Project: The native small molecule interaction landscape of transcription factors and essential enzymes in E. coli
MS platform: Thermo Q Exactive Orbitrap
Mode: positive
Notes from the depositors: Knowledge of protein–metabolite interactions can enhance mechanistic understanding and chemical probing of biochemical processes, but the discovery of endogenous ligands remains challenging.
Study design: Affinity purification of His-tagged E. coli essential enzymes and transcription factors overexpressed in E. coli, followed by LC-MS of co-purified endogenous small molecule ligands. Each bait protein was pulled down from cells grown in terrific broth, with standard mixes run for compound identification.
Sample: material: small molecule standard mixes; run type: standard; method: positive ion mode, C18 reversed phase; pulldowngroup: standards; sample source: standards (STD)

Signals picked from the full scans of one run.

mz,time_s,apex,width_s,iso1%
566.212,442,4.3e5,8,55
476.199,444,1.7e6,5,40
369.122,444,5.3e5,5,28
459.172,444,4.7e5,5,36
481.154,444,3.8e5,5,45
443.141,444,3.0e5,5,38
632.277,446,1.3e6,6,27
654.259,446,7.2e5,5,26
536.165,446,6.4e5,5,45
315.308,456,2.9e5,60,-
510.312,458,3.6e5,19,39
481.473,459,7.9e5,7,32
619.527,460,2.9e5,18,45
399.347,461,6.6e5,73,-
641.303,462,9.8e6,5,29
646.258,462,3.9e6,5,28
639.629,464,3.1e6,10,55
625.382,464,1.9e6,8,39
309.297,464,4.0e5,19,-
647.363,464,3.5e5,9,43
550.217,465,4.5e6,6,52
555.173,465,4.3e5,6,46
533.191,465,4.2e5,6,45
610.184,467,8.4e5,6,56
660.308,470,4.0e6,6,31
682.290,470,2.7e6,6,27
970.614,470,3.5e5,7,55
365.321,478,3.6e5,8,-
509.504,485,7.8e6,7,36
531.486,485,2.1e6,7,36
554.562,485,3.7e5,6,33
624.236,486,2.0e6,6,55
684.203,486,4.3e5,6,58
669.335,490,6.9e6,6,30
674.290,490,2.9e6,6,29
512.503,494,4.7e5,16,37
663.453,497,1.7e8,7,46
685.435,497,3.2e7,7,45
708.511,497,1.3e7,7,49
721.506,497,4.8e6,7,44
694.495,497,3.6e6,7,45
973.758,497,3.5e6,5,74
763.378,497,9.0e5,7,51
327.077,497,7.1e5,6,15
742.495,497,6.3e5,7,61
701.409,497,3.3e5,5,43
343.339,498,4.0e7,28,-
750.558,498,1.1e7,7,57
764.573,498,6.1e6,7,51
736.542,498,5.6e6,7,53
607.390,498,2.7e6,7,35
680.480,498,1.7e6,7,43
345.335,498,1.1e6,28,-
311.312,498,8.5e5,11,24
731.490,498,8.4e5,7,56
365.321,498,6.9e5,6,22
790.402,498,6.1e5,7,56
653.644,498,3.6e5,28,-
836.408,498,3.3e5,6,53
523.519,501,7.8e5,6,34
344.342,502,9.1e6,28,11
329.323,502,6.1e6,28,25
698.255,510,3.8e5,6,-
699.255,510,2.9e5,6,69
537.535,519,1.3e8,7,37
559.517,519,3.7e7,8,37
582.593,519,7.5e6,7,39
282.278,519,3.2e6,9,20
595.587,519,2.1e6,7,35
610.624,519,1.8e6,10,47
281.294,519,7.7e5,7,18
568.577,519,3.8e5,9,36
637.459,519,3.7e5,7,42
624.640,519,3.4e5,7,44
575.490,519,3.4e5,5,29
328.339,520,5.7e5,8,20
371.370,520,3.6e5,24,-
697.365,523,2.0e6,7,32
702.320,523,8.3e5,7,30
563.551,531,3.4e5,17,39
365.321,533,2.9e5,4,20
551.551,540,1.5e6,9,40
573.533,540,4.0e5,9,40
621.630,544,3.9e5,17,49
647.558,563,2.8e5,16,-
565.567,565,7.9e7,10,40
587.549,565,3.5e7,9,40
623.619,565,2.7e6,9,41
282.278,565,1.1e6,15,21
692.515,565,3.1e5,9,52
610.624,566,7.9e6,10,40
638.655,566,2.0e6,11,44
310.309,566,8.6e5,10,27
596.609,566,6.3e5,10,43
652.671,566,5.6e5,9,49
665.491,566,3.8e5,9,43
725.396,568,3.5e5,8,38
226.951,575,7.9e5,4,-
